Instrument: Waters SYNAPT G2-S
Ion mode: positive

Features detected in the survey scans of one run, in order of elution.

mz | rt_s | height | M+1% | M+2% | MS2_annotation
360.364 | 674 | 1.7e3 | - | - |
432.887 | 674 | 5.5e2 | - | - |
430.391 | 677 | 1.7e3 | 32 | - |
657.486 | 677 | 8.0e2 | - | - |
631.472 | 678 | 6.8e2 | - | - |
341.095 | 680 | 7.6e2 | - | - |
322.181 | 680 | 6.4e2 | - | - |
523.261 | 681 | 6.3e2 | - | - |
603.324 | 683 | 2.0e3 | - | - |
149.024 | 684 | 7.9e2 | - | - |
341.306 | 687 | 1.1e3 | - | - |
280.098 | 689 | 1.1e3 | - | - |
715.492 | 689 | 6.3e2 | - | - |
200.202 | 689 | 5.8e2 | - | - |
327.079 | 690 | 3.3e3 | 26 | - |
631.464 | 691 | 5.4e2 | - | - |
388.395 | 697 | 9.9e2 | - | - |
285.095 | 697 | 6.8e2 | - | - |
98.985 | 698 | 1.5e3 | - | - |
155.048 | 698 | 7.2e2 | - | - |
804.495 | 698 | 6.0e2 | - | - |
848.516 | 700 | 1.1e3 | 42 | - |
211.111 | 700 | 8.3e2 | - | - |
275.111 | 700 | 6.2e2 | - | - |
565.315 | 700 | 5.9e2 | - | - |
235.170 | 702 | 2.2e3 | - | - |
249.185 | 702 | 9.2e2 | - | - |
576.512 | 702 | 6.0e2 | - | - |
161.097 | 704 | 1.3e3 | - | - |
133.065 | 704 | 7.5e2 | - | - |
604.328 | 704 | 6.4e2 | - | - |
457.292 | 706 | 1.0e3 | - | - |
90.508 | 706 | 6.4e2 | - | - |
621.334 | 706 | 6.2e2 | - | - |
118.066 | 706 | 6.1e2 | - | - |
283.080 | 708 | 8.0e2 | - | - |
467.228 | 708 | 6.5e2 | - | - |
105.034 | 710 | 1.2e3 | - | - |
789.563 | 710 | 1.1e3 | - | - |
892.544 | 710 | 9.2e2 | - | - |
577.206 | 710 | 8.2e2 | - | - |
105.071 | 710 | 6.0e2 | - | - |
365.137 | 712 | 5.3e3 | 24 | - |
381.111 | 712 | 1.9e3 | 28 | - |
163.076 | 712 | 1.3e3 | - | - |
355.225 | 712 | 1.1e3 | - | - |
849.519 | 712 | 7.6e2 | - | - |
979.400 | 712 | 6.6e2 | - | - |
388.212 | 712 | 5.5e2 | - | - |
804.490 | 715 | 1.3e3 | 33 | - |
388.217 | 715 | 5.4e2 | - | - |
505.184 | 717 | 3.5e3 | 27 | - |
512.287 | 717 | 2.7e3 | 22 | - |
489.211 | 717 | 2.0e3 | 27 | - |
399.252 | 719 | 9.1e3 | 21 | 3 |
395.208 | 719 | 2.4e3 | 32 | - |
299.163 | 719 | 2.3e3 | - | - |
421.234 | 719 | 1.9e3 | - | - |
437.208 | 719 | 1.4e3 | - | - |
484.255 | 719 | 1.2e3 | - | - |
205.087 | 719 | 8.9e2 | - | - |
276.054 | 719 | 8.1e2 | - | - |
199.074 | 719 | 6.5e2 | - | - |
335.126 | 721 | 1.7e4 | 20 | 2 |
351.100 | 721 | 8.7e3 | 19 | 9 |
149.024 | 721 | 6.3e3 | 10 | - |
91.055 | 721 | 1.3e3 | - | - |
121.029 | 721 | 8.0e2 | - | - |
313.145 | 721 | 7.0e2 | - | - |
368.426 | 723 | 2.6e3 | - | - |
839.297 | 727 | 9.9e2 | - | - |
746.530 | 727 | 6.2e2 | - | - |
301.142 | 730 | 4.4e3 | 15 | - |
658.476 | 730 | 2.0e3 | 26 | - |
317.116 | 732 | 7.1e2 | - | - |
273.186 | 733 | 1.4e3 | - | - |
629.538 | 733 | 6.5e2 | - | - |
719.533 | 733 | 5.8e2 | - | - |
279.095 | 735 | 4.2e3 | - | - | C18H15OP [M+H]+
715.489 | 735 | 8.9e2 | - | - |
702.501 | 740 | 1.2e3 | - | - |
955.655 | 740 | 5.5e2 | - | - |
620.161 | 741 | 4.1e3 | 37 | 9 |
575.103 | 741 | 3.8e3 | 30 | - |
592.130 | 741 | 1.7e3 | 28 | - |
597.086 | 741 | 8.7e2 | - | - |
614.448 | 743 | 1.9e3 | 49 | - |
613.060 | 743 | 7.3e2 | - | - |
670.565 | 743 | 5.4e2 | - | - |
570.423 | 744 | 1.8e3 | 36 | - |
526.397 | 744 | 1.2e3 | - | - |
766.527 | 744 | 5.9e2 | - | - |
527.398 | 746 | 8.4e2 | - | - |
227.202 | 748 | 1.7e3 | - | - |
482.370 | 748 | 6.3e2 | - | - |
512.287 | 750 | 8.8e2 | - | - |
634.458 | 753 | 8.2e2 | - | - |
228.234 | 753 | 7.6e2 | - | - |
502.374 | 753 | 6.4e2 | - | - |
283.225 | 753 | 6.1e2 | - | - |
